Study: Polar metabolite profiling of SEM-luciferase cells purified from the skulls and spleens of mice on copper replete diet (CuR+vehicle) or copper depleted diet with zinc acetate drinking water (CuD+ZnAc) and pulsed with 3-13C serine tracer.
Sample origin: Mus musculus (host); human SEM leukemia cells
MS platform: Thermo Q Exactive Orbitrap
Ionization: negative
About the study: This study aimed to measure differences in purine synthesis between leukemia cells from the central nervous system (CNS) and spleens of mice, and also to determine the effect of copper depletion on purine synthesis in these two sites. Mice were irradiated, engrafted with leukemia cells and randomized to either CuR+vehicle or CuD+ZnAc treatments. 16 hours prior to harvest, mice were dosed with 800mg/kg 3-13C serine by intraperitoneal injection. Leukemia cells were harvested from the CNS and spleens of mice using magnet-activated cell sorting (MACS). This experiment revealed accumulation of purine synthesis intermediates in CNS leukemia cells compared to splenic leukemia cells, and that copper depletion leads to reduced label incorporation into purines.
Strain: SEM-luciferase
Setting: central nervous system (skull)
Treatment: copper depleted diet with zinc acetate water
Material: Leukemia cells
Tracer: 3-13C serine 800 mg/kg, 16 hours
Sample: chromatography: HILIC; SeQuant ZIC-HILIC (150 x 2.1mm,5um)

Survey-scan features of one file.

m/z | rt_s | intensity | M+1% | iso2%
325.186 | 126 | 1.9e7 | 21 | 5
311.170 | 126 | 1.6e7 | - | -
339.201 | 126 | 1.0e7 | 20 | -
135.945 | 130 | 4.7e6 | - | -
257.982 | 131 | 7.8e6 | 15 | 17
106.041 | 131 | 6.8e6 | - | -
394.967 | 131 | 6.3e6 | - | -
107.037 | 131 | 5.2e6 | - | -
422.117 | 132 | 1.2e7 | 50 | -
115.077 | 132 | 7.6e6 | 7 | -
120.999 | 134 | 7.5e6 | - | -
155.986 | 136 | 4.2e7 | 7 | 31
161.036 | 136 | 1.3e7 | 9 | -
199.976 | 136 | 1.2e7 | 8 | 32
135.057 | 136 | 1.1e7 | 8 | 3
141.983 | 136 | 7.5e6 | 6 | 32
107.037 | 138 | 4.9e6 | - | -
112.986 | 140 | 8.2e6 | - | -
120.999 | 148 | 1.0e7 | - | -
646.989 | 148 | 9.7e6 | 31 | -
170.002 | 149 | 2.4e7 | 7 | 32
94.981 | 151 | 1.3e7 | - | -
190.055 | 151 | 4.8e6 | 11 | -
169.992 | 153 | 3.8e7 | - | -
220.019 | 153 | 5.4e6 | 13 | -
110.991 | 157 | 1.3e7 | - | -
366.971 | 158 | 7.7e6 | - | -
446.973 | 159 | 7.7e7 | 19 | 8
222.983 | 159 | 7.3e7 | 9 | 1
164.989 | 159 | 4.7e7 | - | -
120.999 | 159 | 1.1e7 | - | -
147.020 | 159 | 1.1e7 | - | -
122.007 | 159 | 6.0e6 | - | -
148.994 | 161 | 8.1e7 | - | -
179.996 | 161 | 2.0e7 | - | -
121.030 | 161 | 7.4e6 | 8 | -
136.994 | 161 | 7.4e6 | - | -
161.990 | 161 | 7.1e6 | 9 | -
136.004 | 162 | 8.1e6 | - | -
106.041 | 163 | 6.2e6 | - | -
178.993 | 164 | 2.5e8 | - | -
94.981 | 164 | 1.3e7 | - | -
180.988 | 164 | 1.1e7 | - | -
149.998 | 164 | 6.2e6 | - | -
193.008 | 165 | 6.6e7 | 9 | -
150.002 | 165 | 1.4e7 | - | -
82.996 | 165 | 8.2e6 | - | -
458.911 | 166 | 4.3e7 | 16 | 16
122.991 | 166 | 3.4e7 | - | -
168.984 | 166 | 1.8e7 | - | -
365.976 | 169 | 2.6e7 | 15 | 11
427.942 | 170 | 7.0e7 | - | -
107.992 | 170 | 2.3e7 | - | -
136.004 | 170 | 2.0e7 | 7 | -
111.995 | 170 | 7.6e6 | - | -
170.958 | 171 | 1.4e7 | - | -
212.965 | 171 | 5.0e6 | - | -
152.989 | 172 | 1.3e8 | 6 | 6
126.968 | 172 | 4.1e7 | 6 | -
338.959 | 172 | 2.2e7 | 17 | 12
378.990 | 172 | 6.1e6 | 21 | -
149.998 | 172 | 4.2e6 | - | -
92.014 | 172 | 4.2e6 | - | -
167.989 | 172 | 4.1e6 | - | -
426.939 | 173 | 4.5e8 | - | -
184.962 | 173 | 1.4e8 | 6 | 10
154.964 | 173 | 1.1e8 | 6 | 8
428.934 | 173 | 5.5e7 | 17 | 6
142.963 | 173 | 4.0e7 | 6 | 9
292.965 | 173 | 3.4e7 | - | -
107.992 | 173 | 2.9e7 | - | -
123.009 | 173 | 2.7e7 | 7 | -
136.004 | 173 | 2.2e7 | 7 | -
382.949 | 173 | 1.9e7 | 14 | 15
274.985 | 173 | 1.2e7 | 12 | -
291.957 | 173 | 7.9e6 | - | -
113.961 | 173 | 4.7e6 | - | -
228.951 | 174 | 6.4e7 | 6 | 9
124.994 | 174 | 1.9e7 | - | -
114.968 | 174 | 1.6e7 | - | -
82.996 | 174 | 1.5e7 | - | -
229.960 | 174 | 1.3e7 | - | -
289.954 | 174 | 1.2e7 | 16 | -
152.972 | 174 | 8.9e6 | - | -
155.977 | 174 | 8.0e6 | - | -
381.971 | 174 | 7.1e6 | 18 | -
106.041 | 174 | 6.2e6 | - | -
151.964 | 174 | 4.8e6 | - | -
294.961 | 174 | 4.5e6 | - | -
410.961 | 175 | 2.2e7 | 16 | 12
319.970 | 175 | 1.2e7 | 13 | -
200.957 | 175 | 5.5e6 | - | -
110.991 | 178 | 1.9e8 | - | -
139.990 | 178 | 2.0e7 | - | -
135.987 | 179 | 9.5e6 | - | -
416.948 | 180 | 7.8e6 | 19 | -
138.969 | 180 | 4.8e6 | - | -
396.971 | 181 | 2.1e7 | - | -
257.996 | 181 | 1.6e7 | - | -
822.915 | 181 | 1.2e7 | 32 | 32
111.995 | 184 | 1.1e7 | - | -
168.984 | 186 | 3.6e7 | - | -
305.971 | 186 | 7.3e6 | - | -
257.869 | 187 | 6.3e6 | - | -
520.965 | 187 | 5.5e6 | - | -
218.104 | 188 | 6.3e6 | - | -
258.096 | 188 | 5.3e6 | - | -
152.989 | 190 | 1.9e8 | 5 | 5
122.991 | 190 | 7.5e7 | - | -
139.990 | 190 | 3.7e7 | 7 | -
812.925 | 190 | 1.2e7 | - | -
199.010 | 192 | 2.4e7 | - | -
124.994 | 192 | 1.8e7 | - | -
123.987 | 192 | 4.5e6 | - | -
109.983 | 192 | 4.4e6 | - | -
124.987 | 192 | 4.3e6 | - | -
257.996 | 193 | 2.5e7 | - | -
226.009 | 193 | 4.5e6 | - | -
112.987 | 194 | 9.3e6 | - | -
197.978 | 194 | 7.8e6 | - | -
235.978 | 194 | 5.4e6 | - | -
154.997 | 194 | 4.7e6 | - | -
350.976 | 195 | 3.3e8 | - | -
813.927 | 195 | 4.2e6 | - | -
129.020 | 196 | 7.0e6 | - | -
154.985 | 197 | 9.1e6 | - | -
201.021 | 198 | 5.0e6 | - | -
229.017 | 198 | 4.4e6 | - | -
257.971 | 200 | 3.0e7 | - | -
277.996 | 200 | 8.7e6 | - | -
301.012 | 201 | 1.2e7 | - | -
162.002 | 201 | 9.0e6 | - | -
275.973 | 201 | 7.9e6 | - | -
215.995 | 202 | 9.5e6 | - | -
257.960 | 202 | 6.5e6 | - | -
205.975 | 202 | 4.6e6 | - | -
233.982 | 203 | 3.8e7 | - | -
140.982 | 204 | 2.9e7 | - | -
242.982 | 204 | 2.7e7 | 13 | -
106.996 | 204 | 1.5e7 | - | -
172.023 | 204 | 1.4e7 | - | -
230.982 | 204 | 1.3e7 | - | -
274.980 | 204 | 1.2e7 | - | -
188.984 | 204 | 5.4e6 | - | -
236.969 | 204 | 4.9e6 | - | -
257.982 | 205 | 4.1e9 | 14 | 11
197.987 | 205 | 2.3e8 | - | -
351.980 | 205 | 4.9e7 | - | -
153.993 | 205 | 1.1e7 | - | -
197.481 | 205 | 1.0e7 | - | -
169.992 | 206 | 2.3e8 | - | -
229.987 | 206 | 2.3e8 | 13 | 17
232.974 | 206 | 6.0e7 | - | -
200.018 | 206 | 3.7e7 | - | -
204.979 | 206 | 1.3e7 | - | -
171.988 | 206 | 1.2e7 | - | -
199.983 | 206 | 1.2e7 | - | -
151.981 | 206 | 9.9e6 | - | -
139.986 | 206 | 5.5e6 | - | -
138.986 | 208 | 5.8e8 | 7 | 1
122.991 | 208 | 7.1e7 | - | -
261.982 | 208 | 3.3e7 | - | -
225.998 | 208 | 5.7e6 | - | -
177.980 | 208 | 5.3e6 | - | -
260.981 | 209 | 4.9e7 | - | -
275.980 | 210 | 8.7e7 | - | -
205.987 | 210 | 4.2e7 | 15 | -
216.979 | 210 | 1.8e7 | - | -
212.018 | 210 | 4.5e6 | - | -
396.971 | 211 | 4.1e7 | - | -
213.992 | 211 | 1.8e7 | - | -
258.001 | 211 | 1.2e7 | - | -
394.988 | 211 | 1.2e7 | - | -
153.993 | 211 | 9.0e6 | - | -
398.957 | 211 | 6.6e6 | - | -
257.873 | 212 | 6.9e6 | - | -
233.978 | 212 | 4.9e6 | - | -
164.018 | 213 | 6.8e6 | - | -
228.008 | 213 | 4.2e6 | - | -
139.990 | 214 | 3.7e7 | - | -
244.974 | 216 | 1.5e7 | - | -
226.010 | 216 | 5.5e6 | - | -
257.996 | 217 | 2.7e7 | 14 | -
257.964 | 217 | 1.4e7 | - | -
214.988 | 217 | 5.7e6 | - | -
202.987 | 217 | 5.4e6 | - | -
207.983 | 217 | 5.3e6 | - | -
174.984 | 218 | 5.6e6 | - | -
352.972 | 220 | 3.2e7 | - | -
123.999 | 220 | 1.2e7 | - | -
203.995 | 220 | 1.1e7 | - | -
257.869 | 220 | 6.9e6 | - | -
394.925 | 220 | 4.3e6 | - | -
110.991 | 221 | 1.3e8 | - | -
262.989 | 221 | 4.5e6 | - | -
134.007 | 223 | 5.5e6 | - | -
189.992 | 225 | 7.2e6 | - | -
273.977 | 226 | 8.1e7 | - | -
164.072 | 226 | 7.7e6 | - | -
234.985 | 226 | 6.3e6 | - | -
232.994 | 226 | 6.0e6 | - | -
110.991 | 228 | 1.3e8 | - | -
174.002 | 231 | 5.1e6 | - | -
87.885 | 232 | 2.6e7 | - | -
791.002 | 232 | 5.3e6 | - | -
218.990 | 232 | 4.2e6 | - | -
394.753 | 233 | 4.6e6 | - | -
260.993 | 234 | 3.5e7 | - | -
304.979 | 234 | 1.1e7 | - | -
110.991 | 235 | 1.4e8 | - | -
228.997 | 235 | 7.8e6 | - | -
217.987 | 236 | 2.5e7 | - | -
396.971 | 237 | 4.7e7 | - | -
175.010 | 237 | 9.1e6 | - | -
352.982 | 237 | 6.6e6 | - | -
308.991 | 239 | 1.1e7 | - | -
394.925 | 239 | 5.6e6 | - | -
198.002 | 240 | 4.9e6 | - | -
171.015 | 242 | 9.7e6 | - | -
201.002 | 243 | 1.1e7 | - | -
140.990 | 244 | 4.7e6 | - | -
261.975 | 245 | 1.1e7 | - | -
394.945 | 247 | 2.4e7 | - | -
234.970 | 247 | 5.9e6 | - | -
139.990 | 248 | 3.4e7 | - | -
257.996 | 248 | 2.5e7 | - | -
309.986 | 248 | 1.0e7 | - | -
394.932 | 248 | 9.6e6 | - | -
110.991 | 249 | 1.4e8 | - | -
303.975 | 249 | 7.0e7 | - | -
201.992 | 249 | 1.1e7 | - | -
258.092 | 249 | 7.0e6 | - | -
197.983 | 249 | 5.8e6 | - | -
395.176 | 249 | 5.1e6 | - | -
259.971 | 249 | 4.3e6 | - | -
307.990 | 250 | 9.3e7 | - | -
155.001 | 250 | 3.9e7 | - | -
208.974 | 251 | 6.0e6 | - | -
790.944 | 252 | 8.8e8 | - | -
792.941 | 252 | 2.0e8 | 29 | -
87.884 | 252 | 2.1e7 | - | -
395.009 | 252 | 4.3e6 | - | -
196.979 | 254 | 7.6e7 | - | -
154.997 | 254 | 5.9e6 | - | -
397.965 | 255 | 4.8e7 | 15 | -
198.991 | 255 | 2.0e7 | - | -
791.002 | 255 | 7.4e6 | - | -
394.966 | 256 | 3.3e9 | 16 | 1
791.946 | 256 | 3.0e8 | - | -
87.885 | 256 | 3.2e7 | - | -
151.981 | 256 | 1.0e7 | - | -
87.997 | 256 | 9.8e6 | - | -
98.743 | 256 | 5.8e6 | - | -
321.986 | 256 | 5.7e6 | - | -
138.020 | 257 | 3.4e7 | - | -
257.996 | 257 | 2.5e7 | - | -
791.019 | 257 | 6.6e6 | - | -
308.982 | 258 | 6.7e7 | - | -
139.990 | 258 | 3.7e7 | - | -
245.982 | 258 | 2.5e7 | - | -
228.979 | 258 | 7.5e6 | - | -
394.759 | 258 | 4.9e6 | - | -
395.182 | 258 | 4.4e6 | - | -
277.976 | 259 | 9.6e6 | - | -
212.984 | 259 | 8.4e6 | - | -
257.960 | 259 | 5.8e6 | - | -
87.995 | 259 | 5.4e6 | - | -
219.983 | 259 | 4.2e6 | - | -
306.986 | 260 | 7.5e8 | - | -
153.997 | 260 | 5.6e8 | - | -
185.969 | 260 | 8.7e6 | - | -
260.988 | 262 | 4.8e7 | - | -
276.989 | 262 | 4.4e7 | - | -
155.993 | 262 | 2.6e7 | - | -
394.988 | 262 | 1.5e7 | - | -
278.984 | 262 | 5.7e6 | - | -
394.924 | 262 | 4.7e6 | - | -
396.962 | 263 | 2.7e8 | - | -
394.940 | 263 | 2.7e7 | 9 | -
395.001 | 263 | 7.4e6 | - | -
353.976 | 263 | 6.1e6 | - | -
139.990 | 264 | 3.9e7 | - | -
170.995 | 264 | 1.6e7 | - | -
394.753 | 264 | 4.6e6 | - | -
260.970 | 265 | 6.8e6 | - | -
123.995 | 266 | 6.4e6 | - | -
256.975 | 266 | 5.0e6 | - | -
110.991 | 267 | 1.4e8 | - | -
227.005 | 267 | 2.7e7 | - | -
257.997 | 268 | 2.4e7 | - | -
231.983 | 268 | 2.2e7 | - | -
261.997 | 268 | 6.0e6 | - | -
138.992 | 268 | 4.5e6 | - | -
174.984 | 270 | 4.8e6 | - | -
110.991 | 272 | 1.2e8 | - | -
228.013 | 272 | 2.6e7 | 13 | -
130.088 | 272 | 2.0e7 | - | -
272.003 | 273 | 7.7e6 | - | -
148.994 | 273 | 6.2e6 | - | -
184.962 | 273 | 4.8e6 | - | -
89.025 | 274 | 2.6e7 | - | -
812.925 | 274 | 1.0e7 | 52 | 28
269.040 | 274 | 8.4e6 | - | -
258.095 | 274 | 4.2e6 | - | -
311.170 | 275 | 6.1e6 | 16 | -
130.088 | 278 | 2.6e7 | - | -
908.023 | 279 | 6.3e6 | - | -
137.105 | 281 | 7.0e6 | - | -
129.020 | 281 | 6.6e6 | - | -
181.992 | 281 | 4.5e6 | - | -
147.030 | 282 | 6.1e6 | - | -
416.948 | 288 | 8.5e6 | - | -
110.991 | 289 | 5.1e7 | - | -
89.025 | 297 | 3.5e7 | 4 | -
203.083 | 297 | 1.2e7 | - | -
139.990 | 297 | 1.2e7 | - | -
148.044 | 302 | 1.1e7 | - | -
139.990 | 302 | 9.5e6 | - | -
257.996 | 302 | 6.4e6 | - | -
139.990 | 309 | 7.4e6 | - | -
140.982 | 309 | 5.9e6 | - | -
759.975 | 309 | 4.2e6 | - | -
110.991 | 312 | 2.5e7 | - | -
89.025 | 317 | 3.6e7 | - | -
177.041 | 318 | 7.8e6 | 9 | -
129.020 | 322 | 1.5e7 | - | -
142.999 | 323 | 7.4e6 | - | -
89.025 | 326 | 3.1e7 | - | -
111.009 | 328 | 7.8e6 | - | -
112.988 | 330 | 7.2e6 | - | -
99.009 | 332 | 6.6e6 | - | -
129.020 | 333 | 2.4e7 | - | -
142.999 | 334 | 1.4e7 | - | -
233.031 | 334 | 1.2e7 | 11 | -
116.072 | 335 | 6.2e6 | - | -
145.015 | 335 | 4.6e6 | - | -
129.020 | 337 | 2.0e7 | - | -
116.072 | 338 | 1.4e7 | - | -
275.014 | 348 | 1.3e7 | - | -
362.994 | 349 | 1.7e7 | 17 | -
89.025 | 349 | 1.6e7 | - | -
758.972 | 350 | 9.3e6 | - | -
128.036 | 353 | 7.5e6 | - | -
116.072 | 355 | 4.6e7 | 5 | 1
520.965 | 359 | 9.0e6 | 21 | 13
75.009 | 360 | 7.4e6 | - | -
124.992 | 360 | 6.4e6 | 8 | -
114.056 | 361 | 8.2e7 | - | -
586.995 | 361 | 7.9e6 | 25 | 10
116.072 | 363 | 3.2e7 | - | -
115.060 | 365 | 5.2e6 | - | -
391.034 | 366 | 1.0e7 | 16 | 3
75.009 | 366 | 7.3e6 | - | -
146.046 | 367 | 1.3e7 | 12 | -
189.041 | 367 | 4.9e6 | 9 | -
364.992 | 368 | 1.2e8 | 15 | 8
173.010 | 368 | 2.4e7 | 8 | -
124.992 | 368 | 7.1e6 | - | -
119.035 | 368 | 5.2e6 | - | -
274.001 | 370 | 2.0e7 | 12 | 9
101.025 | 370 | 6.7e6 | - | -
123.999 | 370 | 5.8e6 | 7 | -
321.002 | 370 | 5.2e6 | 22 | 8
230.011 | 370 | 4.9e6 | 14 | 12
152.996 | 371 | 1.4e7 | - | -
333.020 | 371 | 9.8e6 | 16 | -
383.048 | 371 | 5.2e6 | 17 | -
191.020 | 372 | 3.9e7 | 7 | 2
289.030 | 372 | 4.5e6 | 19 | -
303.037 | 373 | 7.4e6 | 22 | 102
242.029 | 373 | 5.6e6 | 15 | -
138.002 | 373 | 4.2e6 | - | -
261.062 | 374 | 1.3e8 | 11 | 2
153.997 | 374 | 5.5e7 | - | -
129.020 | 374 | 3.9e7 | - | -
461.076 | 374 | 8.0e6 | 16 | 4
181.992 | 374 | 8.0e6 | 9 | -
142.999 | 374 | 5.6e6 | - | -
94.981 | 374 | 5.4e6 | - | -
99.009 | 374 | 4.9e6 | - | -
180.067 | 375 | 6.0e7 | 10 | -
105.020 | 375 | 4.4e7 | 3 | 1
171.030 | 375 | 2.5e7 | 8 | -
190.094 | 375 | 7.7e6 | - | -
219.032 | 375 | 6.6e6 | 6 | -
375.076 | 376 | 6.1e6 | 16 | -
138.986 | 380 | 9.8e6 | - | -
106.041 | 380 | 5.3e6 | - | -
323.063 | 383 | 1.2e7 | 15 | 3
311.170 | 386 | 9.2e6 | 19 | -
142.999 | 386 | 4.1e6 | - | -
147.030 | 387 | 1.3e7 | - | -
325.185 | 387 | 1.1e7 | 23 | 6
259.047 | 387 | 7.4e6 | 8 | -
339.201 | 387 | 6.0e6 | 21 | -
255.234 | 387 | 4.9e6 | - | -
130.015 | 389 | 8.2e6 | - | -
138.986 | 392 | 1.2e7 | - | -
130.015 | 398 | 1.1e7 | 5 | -
167.022 | 399 | 1.8e7 | - | -
